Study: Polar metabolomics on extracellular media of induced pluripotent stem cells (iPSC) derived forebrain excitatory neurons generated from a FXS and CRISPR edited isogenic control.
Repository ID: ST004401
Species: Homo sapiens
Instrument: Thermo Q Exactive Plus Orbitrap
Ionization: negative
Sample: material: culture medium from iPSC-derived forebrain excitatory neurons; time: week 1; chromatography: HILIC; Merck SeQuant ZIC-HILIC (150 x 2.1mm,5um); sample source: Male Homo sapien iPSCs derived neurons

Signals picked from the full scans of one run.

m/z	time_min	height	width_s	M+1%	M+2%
166.053	12.08	5.0e5	23	-	-
237.871	12.08	3.1e5	30	-	-
76.969	12.10	4.0e5	15	-	-
132.056	12.12	7.1e5	7	-	-
109.039	12.12	6.5e5	9	-	-
148.051	12.12	3.4e5	12	6	-
132.056	12.20	6.2e5	7	-	-
130.086	12.25	2.2e6	10	-	-
89.023	12.25	5.2e5	7	5	-
90.970	12.29	4.0e5	94	-	-
76.969	12.34	4.3e5	13	-	-
89.023	12.37	5.5e5	7	-	-
91.029	12.37	4.8e5	31	-	-
109.040	12.39	1.1e6	6	-	-
132.056	12.39	9.9e5	9	-	-
131.035	12.39	7.3e5	7	-	-
83.024	12.39	6.8e5	22	-	-
122.035	12.39	5.5e5	22	-	-
148.051	12.39	5.0e5	12	-	-
136.051	12.39	4.5e5	7	-	-
134.035	12.39	4.5e5	22	-	-
118.040	12.39	4.0e5	13	-	-
130.040	12.39	3.4e5	23	-	-
145.097	12.49	1.0e6	6	-	-
170.942	12.49	3.4e5	16	-	-
132.056	12.56	5.9e5	9	-	-
89.023	12.58	5.7e5	12	-	-
130.086	12.61	2.4e6	42	-	-
132.056	12.68	8.5e5	9	-	-
154.061	12.68	7.9e5	23	-	-
136.051	12.68	4.4e5	12	-	-
118.040	12.68	3.6e5	22	-	-
130.040	12.68	3.1e5	19	-	-
145.097	12.70	5.2e6	19	7	-
148.051	12.70	4.4e5	14	-	-
126.935	12.73	3.1e5	20	-	-
89.023	12.75	5.9e5	6	-	-
313.186	12.75	3.3e5	20	14	-
109.039	12.85	8.1e5	19	-	-
132.056	12.85	7.2e5	7	-	-
131.035	12.85	4.9e5	14	-	-
91.029	12.85	4.3e5	17	-	-
76.969	12.87	4.1e5	13	-	-
89.023	12.92	5.8e5	9	-	-
76.969	13.07	3.9e5	9	-	-
132.056	13.09	8.8e5	10	-	-
136.051	13.11	3.6e5	7	-	-
89.023	13.14	5.2e5	14	-	-
90.970	13.19	3.3e5	7	-	-
126.935	13.21	3.1e5	7	-	-
131.081	13.23	1.1e6	23	6	-
195.086	13.23	3.5e5	26	-	-
369.198	13.23	3.3e5	15	16	-
173.104	13.26	4.5e6	23	7	-
130.086	13.26	2.3e6	25	-	-
136.051	13.26	3.8e5	6	-	-
76.969	13.36	3.5e5	6	-	-
89.023	13.38	5.2e5	6	-	-
90.970	13.38	3.3e5	6	-	-
118.040	13.40	5.7e5	20	-	-
136.051	13.40	4.8e5	7	-	-
148.051	13.48	5.6e5	27	-	-
92.024	13.48	3.7e5	20	-	-
89.023	13.50	5.4e5	12	-	-
126.935	13.62	3.2e5	25	-	-
109.039	13.64	1.0e6	16	-	-
122.035	13.64	6.0e5	45	6	-
136.051	13.64	4.5e5	6	6	-
131.035	13.67	8.9e5	51	-	-
130.040	13.67	4.5e5	41	-	-
90.008	13.67	4.0e5	43	-	-
133.051	13.67	3.8e5	33	7	-
76.969	13.67	3.4e5	13	-	-
105.045	13.67	3.2e5	41	-	-
90.970	13.74	3.8e5	29	-	-
130.086	13.77	2.2e6	16	-	-
89.023	13.77	5.3e5	19	-	-
136.051	13.77	3.6e5	6	-	-
76.969	13.81	3.4e5	9	-	-
132.056	13.89	1.2e6	45	-	-
109.039	13.89	9.6e5	10	-	-
148.051	13.89	5.2e5	19	-	-
118.040	13.89	4.7e5	35	7	-
120.056	13.89	4.4e5	52	7	-
136.051	13.89	3.7e5	16	7	-
130.040	13.89	3.7e5	15	-	-
90.008	13.89	3.6e5	17	-	-
133.051	13.89	3.4e5	20	-	-
130.086	13.96	2.2e6	22	-	-
90.970	13.96	3.8e5	6	-	-
109.039	13.98	8.2e5	6	-	-
166.053	13.98	4.5e5	17	-	-
117.927	13.98	3.2e5	45	-	-
166.053	14.08	4.7e5	20	-	-
126.935	14.08	3.1e5	12	-	-
90.970	14.10	4.1e5	15	-	-
117.927	14.13	3.8e5	9	-	-
130.086	14.32	2.3e6	12	-	-
109.040	14.32	9.6e5	19	-	-
89.023	14.32	6.0e5	22	-	-
126.935	14.32	3.2e5	6	-	-
117.927	14.35	4.6e5	12	-	-
136.051	14.35	3.8e5	6	7	-
90.970	14.42	3.9e5	25	-	-
134.046	14.44	3.5e5	318	-	-
76.969	14.47	3.4e5	22	-	-
136.051	14.49	5.2e5	12	6	-
159.067	14.49	4.5e5	35	9	-
130.086	14.52	2.3e6	29	-	-
166.053	14.56	4.5e5	32	-	-
117.927	14.59	5.4e5	16	-	-
106.040	14.61	4.0e6	41	-	-
109.039	14.61	1.2e6	16	-	-
132.056	14.61	1.2e6	19	-	-
122.035	14.61	7.0e5	35	5	-
148.051	14.61	6.5e5	30	-	-
92.024	14.61	4.6e5	67	-	-
136.051	14.61	4.6e5	10	9	-
107.024	14.61	3.3e5	22	-	-
121.051	14.64	4.8e5	35	6	-
109.039	14.71	9.0e5	6	-	-
132.056	14.71	8.7e5	4	-	-
148.051	14.71	4.9e5	6	-	-
89.023	14.78	5.6e5	9	-	-
109.039	14.81	7.7e5	6	-	-
132.056	14.81	5.4e5	6	-	-
109.040	14.88	8.2e5	6	-	-
89.023	14.88	6.1e5	6	-	-
76.969	14.88	3.5e5	6	-	-
148.051	14.95	5.6e5	7	9	-
109.039	14.98	1.2e6	15	-	-
132.056	14.98	1.1e6	15	-	-
117.927	14.98	6.1e5	28	-	-
89.023	14.98	5.0e5	7	5	-
166.053	14.98	4.5e5	6	-	-
136.051	15.05	4.3e5	9	-	-
132.056	15.12	7.4e5	6	-	-
89.023	15.12	6.2e5	7	3	-
126.935	15.15	3.2e5	26	-	-
80.964	15.17	3.7e5	247	-	-
132.056	15.27	7.5e5	6	-	-
90.970	15.27	4.4e5	38	-	-
166.053	15.29	4.4e5	22	-	-
89.023	15.31	5.4e5	6	4	-
109.039	15.44	1.5e6	19	-	-
132.056	15.44	1.2e6	7	-	-
89.023	15.44	5.0e5	7	-	-
92.024	15.44	4.9e5	26	-	-
90.970	15.44	4.2e5	23	-	-
148.051	15.46	6.4e5	16	10	-
136.051	15.46	5.6e5	23	-	-
118.040	15.46	5.3e5	29	-	-
166.053	15.51	4.4e5	16	-	-
89.023	15.53	5.4e5	10	-	-
132.056	15.61	1.0e6	22	-	-
126.935	15.77	3.4e5	31	-	-
136.051	15.80	4.5e5	7	-	-
107.024	15.80	3.8e5	31	-	-
98.023	15.94	3.1e5	91	-	-
130.086	15.97	2.1e6	68	-	-
109.040	15.97	1.2e6	10	-	-
132.056	15.97	1.0e6	10	-	-
145.051	15.97	1.0e6	9	-	-
83.024	15.97	7.8e5	15	-	-
89.023	15.97	5.7e5	23	-	-
136.051	15.97	5.2e5	9	-	-
92.024	15.97	4.2e5	15	-	-
82.028	15.97	3.7e5	10	-	-
108.019	15.97	3.3e5	7	-	-
109.040	16.07	1.1e6	10	-	-
132.056	16.07	9.6e5	6	-	-
126.935	16.07	3.3e5	13	-	-
89.023	16.14	5.2e5	6	-	-
130.086	16.21	1.6e6	15	-	-
109.039	16.23	8.2e5	6	-	-
134.046	16.26	3.3e5	19	-	-
132.056	16.31	1.2e6	20	-	-
118.040	16.31	5.7e5	9	5	-
136.051	16.31	5.5e5	16	-	-
126.935	16.43	3.4e5	6	-	-
